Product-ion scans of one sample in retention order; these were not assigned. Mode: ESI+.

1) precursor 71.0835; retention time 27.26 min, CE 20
x: [55.9354,63.9731]
abundance: [999,187]

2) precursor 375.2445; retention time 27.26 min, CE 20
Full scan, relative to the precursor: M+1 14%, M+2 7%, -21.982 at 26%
x: [61.0379,82.9433,83.0207,93.0655,100.0200,141.8394,182.2241,195.0228,223.1706,232.8790,243.0549,249.1058,251.8838,265.7056,303.9713,307.7983,319.2471,367.8013,375.2446]
abundance: [129,86,30,30,30,30,30,30,30,146,30,100,30,30,166,30,30,30,999]

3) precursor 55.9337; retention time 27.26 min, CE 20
x: [45.7353,46.6668,55.9338]
abundance: [164,164,999]

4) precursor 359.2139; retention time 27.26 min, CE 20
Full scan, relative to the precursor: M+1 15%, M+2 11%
x: [98.0462,109.8680,149.9275,169.0699,194.9048,198.2538,243.9674,263.0402,297.2141,301.0722,305.9481,315.9442,344.8466]
abundance: [180,180,759,180,539,180,619,739,180,539,180,999,180]

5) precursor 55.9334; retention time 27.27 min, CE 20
x: [48.0861]
abundance: [999]

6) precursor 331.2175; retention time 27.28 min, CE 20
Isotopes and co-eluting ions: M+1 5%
x: [101.0570,103.1279,132.9027,135.8265,145.9610,146.8803,150.9089,165.0420,178.9171,184.2367,189.9879,241.9508,286.0276,288.0567,291.1755,296.8619,303.0519,331.2204]
abundance: [92,92,377,92,326,92,133,662,204,92,489,387,92,92,92,92,92,999]

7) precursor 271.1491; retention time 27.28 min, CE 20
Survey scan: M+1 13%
x: [45.0323,47.0628,51.9538,58.0405,74.0308,145.9739,159.9071,161.8048,168.9212,169.9208,188.9987,195.0228,210.0698,235.9043,242.2448,256.9907]
abundance: [820,161,161,161,999,624,161,161,910,749,856,161,161,161,660,606]

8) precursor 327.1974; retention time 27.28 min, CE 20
x: [41.0391,53.9379,118.0889,123.9534,133.0995,138.0261,160.9099,166.0812,171.9737,177.1113,218.8573,234.0395,284.7266,289.1194,309.1814]
abundance: [833,999,107,107,321,107,476,416,464,606,107,107,107,107,107]

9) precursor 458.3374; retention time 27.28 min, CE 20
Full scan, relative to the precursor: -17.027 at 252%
x: [45.0331,58.9275,71.9271,93.9440,141.9348,155.9724,164.9201,175.0984,222.1200,238.9606,289.2690,291.2261,315.1744,369.1106,401.3276,401.6552,423.2698]
abundance: [775,184,999,184,184,184,489,184,184,184,184,571,652,184,184,184,184]

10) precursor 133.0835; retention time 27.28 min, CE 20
x: [53.3244,61.3948,62.4908,90.5102,102.3282,109.8746,119.8030,126.3323,130.7640]
abundance: [899,899,899,899,899,899,899,999,899]

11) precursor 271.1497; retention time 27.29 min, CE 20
x: [45.0323,51.9538,52.9098,53.0562,120.0026,120.0302,132.9019,152.8262,210.9432,210.9657,215.9923,237.7352,247.7576,254.2439,257.0764]
abundance: [999,155,155,155,155,155,551,155,551,620,534,155,155,379,155]

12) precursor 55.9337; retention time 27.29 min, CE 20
x: [50.0146,55.9333]
abundance: [117,999]

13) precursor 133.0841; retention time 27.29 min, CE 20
x: [44.0723,56.9180,73.9866,92.9715,117.9796]
abundance: [899,999,899,899,899]

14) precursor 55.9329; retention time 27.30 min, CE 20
x: [40.8719,41.6554,48.5428,55.9341]
abundance: [93,93,93,999]

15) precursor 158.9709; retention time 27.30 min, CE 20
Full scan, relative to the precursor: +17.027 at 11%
x: [56.9417,59.0479,70.9577,75.0013,76.1092,106.9519,137.1559,156.8629]
abundance: [999,264,235,52,52,52,52,52]

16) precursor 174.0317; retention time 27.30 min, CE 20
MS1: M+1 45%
x: [115.9365,122.8499,131.0373,153.9572]
abundance: [999,375,375,375]

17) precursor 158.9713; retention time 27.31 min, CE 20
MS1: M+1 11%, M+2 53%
x: [40.0501,55.9792,56.9419,56.9640,59.0525,108.0486,117.1071,119.8443,124.9739]
abundance: [60,133,999,353,127,60,60,60,60]

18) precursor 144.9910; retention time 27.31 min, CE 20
x: [43.9828,52.4625,52.6905,53.5979,58.6167,76.5198,77.6195,124.1775,129.8131,136.4757]
abundance: [999,152,152,152,152,152,152,152,152,152]

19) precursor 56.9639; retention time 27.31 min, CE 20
x: [50.5853,54.2975]
abundance: [999,999]

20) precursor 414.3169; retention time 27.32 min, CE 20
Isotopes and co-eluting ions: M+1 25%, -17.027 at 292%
x: [40.9604,50.0148,77.0790,114.8997,119.0837,120.9480,133.0852,227.1299,228.1262,243.1921,278.9271,279.0794,289.6916,291.2287,295.1921,305.1432,310.9832,313.2935,328.8210,331.0363,354.2636,393.4384]
abundance: [581,999,134,134,388,134,567,611,656,134,134,134,134,537,343,134,134,134,134,134,328,134]

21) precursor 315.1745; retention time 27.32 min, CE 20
x: [44.9310,51.9401,55.0809,68.9280,121.0688,130.9762,159.0123,168.9285,196.9106,203.0180,214.9635,217.8354,228.8271,228.9794,233.7932,242.9765,269.7018,271.1105,274.0140,281.3420,305.1184]
abundance: [138,661,138,138,768,907,999,553,138,138,522,138,138,599,169,138,138,768,138,138,138]

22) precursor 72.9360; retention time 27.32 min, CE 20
x: [41.1517,42.5754,50.2996,55.9322,57.3183]
abundance: [132,132,132,999,132]

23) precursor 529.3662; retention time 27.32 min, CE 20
x: [74.9359,125.0758,140.9031,174.1347,175.1359,229.9983,264.7969,296.8186,307.8763,333.8389,333.8907,335.7889,337.6982,341.7597,359.2065,382.7868,385.3622,412.0821,449.1972,456.1024,463.3884,529.3671]
abundance: [290,290,290,290,290,290,290,290,870,935,290,290,290,290,999,612,419,290,290,290,290,709]

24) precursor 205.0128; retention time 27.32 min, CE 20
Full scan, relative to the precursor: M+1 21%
x: [53.0381,54.9317,118.9405,145.1890,147.9901,158.9902,164.0316]
abundance: [999,173,922,173,173,173,173]

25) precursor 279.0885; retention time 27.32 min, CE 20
x: [55.9333,56.9411,57.9460,135.9420,158.9719,160.9642,160.9878,174.9798,176.9795,178.9990,201.0433,205.0030,217.9235,219.0526,236.0318,279.0897]
abundance: [999,376,54,150,297,100,159,138,184,188,146,184,188,196,155,209]

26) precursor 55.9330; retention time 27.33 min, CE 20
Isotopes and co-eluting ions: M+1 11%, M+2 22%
x: [48.9620,55.9333]
abundance: [46,999]

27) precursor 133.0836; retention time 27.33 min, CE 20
x: [44.2112,45.2265,50.1503,52.5719,73.7758,90.4101,92.3059,97.4991,98.2330,101.3986,104.9443,109.3481,109.6211,111.1966,111.7409,118.9872]
abundance: [264,264,264,264,264,264,264,264,264,264,999,264,264,264,264,264]

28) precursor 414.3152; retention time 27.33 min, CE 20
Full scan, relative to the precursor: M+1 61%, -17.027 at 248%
x: [59.9162,70.0521,97.8750,111.0756,121.0621,136.8873,165.0879,172.8801,225.1143,227.1213,252.8378,271.1539,295.8987,309.8204,328.1316,335.0807,401.7560]
abundance: [173,173,173,173,480,173,999,173,173,922,500,461,173,980,173,538,173]

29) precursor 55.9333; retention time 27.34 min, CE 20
x: [47.1771,49.3499,50.8450,51.5287,55.9339]
abundance: [115,115,115,115,999]

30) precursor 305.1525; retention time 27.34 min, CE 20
x: [44.9900,84.9583,104.1006,132.1552,153.9171,159.9071,164.9188,175.8788,183.2141,201.1640,202.9150,240.1575,244.9678,246.0685,264.0557,272.3307,276.0994,276.8520,290.3179,305.1493]
abundance: [138,415,138,138,215,138,446,323,138,538,138,138,615,307,138,138,138,138,138,999]

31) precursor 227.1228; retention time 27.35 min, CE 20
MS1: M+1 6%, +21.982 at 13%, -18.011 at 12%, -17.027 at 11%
x: [46.0642,58.9468,104.0509,107.9326,134.0027,148.8748,187.0463,194.8297]
abundance: [999,138,138,138,138,138,138,138]

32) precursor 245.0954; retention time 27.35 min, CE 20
x: [60.0803,92.3905,116.0973,120.2128,120.6854,134.8136,145.0733,161.7688,169.4585,182.8271]
abundance: [999,187,187,187,187,187,708,187,187,187]

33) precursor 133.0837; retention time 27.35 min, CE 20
x: [52.0127,66.9807,81.0788,91.0838,106.0954,113.0606,117.0630,118.0513,119.9114]
abundance: [310,310,310,344,310,310,999,310,310]

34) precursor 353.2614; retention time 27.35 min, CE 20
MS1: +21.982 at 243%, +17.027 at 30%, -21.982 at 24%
x: [43.0518,45.0322,61.0383,71.8913,91.0808,106.8495,128.1459,174.9258,182.9863,202.9687,213.7856,260.2639,280.1043,291.9135,294.3380,298.9997,318.8933,338.1200,340.9409]
abundance: [449,999,364,76,76,76,76,483,313,76,76,76,76,102,76,76,76,76,76]

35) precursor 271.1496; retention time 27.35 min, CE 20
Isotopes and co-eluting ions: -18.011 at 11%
x: [43.0536,46.9356,46.9873,55.9331,75.9297,81.0491,115.8891,132.9017,146.0842,164.9427,172.9297,176.9562,185.9260,218.2160,223.9979,254.2461]
abundance: [173,173,173,999,173,173,173,288,173,173,173,864,577,173,173,461]

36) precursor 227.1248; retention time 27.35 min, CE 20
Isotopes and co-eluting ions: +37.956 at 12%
x: [45.0324,45.0470,75.0339,106.0209,139.1771,148.0972,158.1154,198.9937]
abundance: [999,333,272,272,272,272,272,272]

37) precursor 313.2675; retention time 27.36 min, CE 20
x: [45.0238,68.9841,82.1067,92.0566,92.9140,116.1430,134.0154,136.1051,149.9466,150.9522,163.1872,167.1747,179.2027,193.0589,228.0621,235.8946,238.0285,293.7343,303.1805]
abundance: [158,158,158,999,158,158,841,158,333,280,158,158,158,158,158,158,158,158,158]

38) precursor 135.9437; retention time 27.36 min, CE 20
x: [44.2844,55.9969,57.1174,70.1890,71.1111,76.3329,103.1630,103.4857,111.0061,133.0746]
abundance: [899,899,999,899,899,899,899,899,899,899]

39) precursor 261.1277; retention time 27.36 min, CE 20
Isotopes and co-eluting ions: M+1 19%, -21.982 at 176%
x: [53.0631,54.9037,55.0544,82.9446,93.0200,123.9114,164.1161,199.9926,217.0381,232.1246,250.0637,261.1253]
abundance: [87,87,417,407,87,87,97,87,87,87,87,999]

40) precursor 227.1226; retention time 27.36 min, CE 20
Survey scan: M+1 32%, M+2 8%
x: [88.9071,92.0645,103.0053,155.0512,156.1767,180.2099,199.9482]
abundance: [250,250,999,250,250,250,250]

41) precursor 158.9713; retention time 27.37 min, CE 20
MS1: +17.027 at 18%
x: [47.9380,53.0481,56.9423,57.9160,70.9629,150.1393]
abundance: [147,999,459,147,344,147]

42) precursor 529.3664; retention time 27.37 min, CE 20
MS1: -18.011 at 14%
x: [49.9790,57.0688,128.1317,165.1063,173.1283,179.2027,186.9775,194.0363,197.2062,230.7331,248.9961,265.8195,298.9507,301.9420,303.0027,314.9922,320.9737,324.2484,340.7638,370.0896,381.4292,529.3701]
abundance: [214,856,214,214,714,214,214,214,214,214,214,571,214,214,214,999,214,214,214,214,214,714]

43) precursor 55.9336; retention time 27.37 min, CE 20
x: [46.6314,55.9338]
abundance: [166,999]

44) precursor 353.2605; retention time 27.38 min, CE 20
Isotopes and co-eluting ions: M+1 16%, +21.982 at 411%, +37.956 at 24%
x: [47.9119,68.8888,76.0256,117.0663,131.0338,208.9800,217.9978,219.9095,258.1359,266.9939,274.9727,304.7122,317.8501]
abundance: [164,164,164,164,599,999,164,164,164,599,527,164,164]

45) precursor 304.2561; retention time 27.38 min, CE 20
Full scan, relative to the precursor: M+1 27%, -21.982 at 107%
x: [103.9467,109.0327,110.9845,150.1393,166.9496,173.9953,210.8796,210.9707,233.1099,240.1721,290.2322,300.2566]
abundance: [138,138,138,138,569,400,307,999,138,138,138,138]

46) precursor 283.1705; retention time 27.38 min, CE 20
x: [45.0327,55.0530,63.9438,105.9337,116.9608,136.9705,178.9990,257.1873,257.3738]
abundance: [999,370,451,348,429,266,222,67,67]

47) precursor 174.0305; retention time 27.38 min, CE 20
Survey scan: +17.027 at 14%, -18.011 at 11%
x: [56.9628,57.0853,111.1435,156.0942,163.8746,169.1149]
abundance: [999,184,184,184,184,184]

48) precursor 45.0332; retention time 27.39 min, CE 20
x: [42.9846]
abundance: [999]

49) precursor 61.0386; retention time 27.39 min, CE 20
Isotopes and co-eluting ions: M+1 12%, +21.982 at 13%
x: [40.2074]
abundance: [999]

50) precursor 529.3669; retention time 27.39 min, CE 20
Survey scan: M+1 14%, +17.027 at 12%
x: [48.9180,57.9926,63.0487,76.9934,89.0583,116.8895,129.9027,171.1321,198.8496,200.8827,239.0748,263.8693,265.9978,307.2967,313.8640,320.9737,340.8480,341.1324,351.7986,367.8857,376.8661,431.8773]
abundance: [127,127,127,127,999,127,127,127,127,127,127,127,127,127,127,127,127,127,127,127,127,281]

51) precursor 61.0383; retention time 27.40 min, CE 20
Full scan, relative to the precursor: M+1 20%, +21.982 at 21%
x: [43.9847,46.6443,47.0520,47.8684,51.4193]
abundance: [999,333,333,333,333]

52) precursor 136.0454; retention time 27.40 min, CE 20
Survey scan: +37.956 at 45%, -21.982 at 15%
x: [42.7006,48.2629,71.3021,75.7299,78.8651,79.1026,79.8340,90.1517,93.6152,95.3845,100.1207,102.1597,123.8869,130.5376]
abundance: [899,899,899,899,899,899,899,999,899,899,899,899,899,899]

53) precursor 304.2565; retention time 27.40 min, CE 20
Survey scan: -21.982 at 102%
x: [121.0997,164.8418,168.9232,209.8694,215.0233,238.9076,262.9344,271.9366,291.2398]
abundance: [999,237,815,237,947,631,394,237,237]

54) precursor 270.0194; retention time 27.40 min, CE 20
x: [53.0378,95.9533,125.1637,137.0750,177.9254,193.9597,253.9510]
abundance: [999,145,145,145,677,145,145]

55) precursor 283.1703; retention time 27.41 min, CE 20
x: [41.0370,43.0542,45.0327,55.0532,57.0693,73.0258,81.0704,105.0665,134.9525,277.0894]
abundance: [114,126,999,266,218,147,147,126,129,93]

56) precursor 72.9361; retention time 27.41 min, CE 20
x: [51.0155,54.1147,54.4087,56.6634,70.8966,72.9381]
abundance: [219,219,219,219,219,999]

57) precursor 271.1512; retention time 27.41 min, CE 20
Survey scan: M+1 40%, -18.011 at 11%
x: [41.9399,45.0333,46.0163,54.0742,55.9324,59.9235,73.1037,112.9604,143.1207,143.9514,152.9307,160.0227,178.8158,197.8424,227.9482,233.9673,235.7980,264.0685]
abundance: [164,999,164,164,509,164,182,164,164,781,527,763,164,164,763,164,164,164]

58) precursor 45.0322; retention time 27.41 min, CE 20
x: [45.0346,45.3894]
abundance: [999,143]

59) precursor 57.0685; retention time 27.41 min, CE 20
x: [46.3924,54.8199]
abundance: [999,999]

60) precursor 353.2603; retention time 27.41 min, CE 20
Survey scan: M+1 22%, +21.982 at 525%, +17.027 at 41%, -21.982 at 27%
x: [45.0332,51.9900,58.0719,61.0418,70.9734,72.9036,111.1402,165.0886,172.8140,174.1223,192.8821,213.0279,214.8528,232.8891,233.7799,260.8297,286.1711,323.9117]
abundance: [586,155,999,844,155,172,155,740,155,155,155,155,740,603,155,155,155,155]

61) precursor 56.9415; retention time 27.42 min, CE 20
x: [41.4669,43.5179,47.0800,47.6685,53.0104,53.6739]
abundance: [999,999,999,999,999,999]

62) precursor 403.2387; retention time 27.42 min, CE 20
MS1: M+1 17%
x: [146.8298,147.1347,218.9038,221.1466,242.1931,254.8890,268.0524,270.7534,280.9678,284.9014,287.1558,287.2802,296.8973,299.7122,304.0103,340.7755,380.1533]
abundance: [164,164,164,164,164,563,164,164,164,999,164,509,599,164,164,164,164]

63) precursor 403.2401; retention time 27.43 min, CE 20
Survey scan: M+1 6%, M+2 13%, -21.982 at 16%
x: [77.9785,149.1549,224.7984,258.8889,283.2589,290.2108,295.7662,309.2118,310.6949,312.2904,315.8804,316.7750,334.2642,339.9490,345.2341,396.1617,403.2384]
abundance: [102,102,102,102,397,102,102,102,102,443,102,102,102,102,443,102,999]

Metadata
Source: Homo sapiens
Instrument: Bruker TIMS tof MS
Sample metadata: material: urine; extract: untreated raw urine; factor: Metabolite peak Area; sample source: Urine; chromatography: Reversed phase; Bruker Intensity Solo 1.8 C18-2 (2.1 × 100 mm 1.8 μm 90 Å)
Study: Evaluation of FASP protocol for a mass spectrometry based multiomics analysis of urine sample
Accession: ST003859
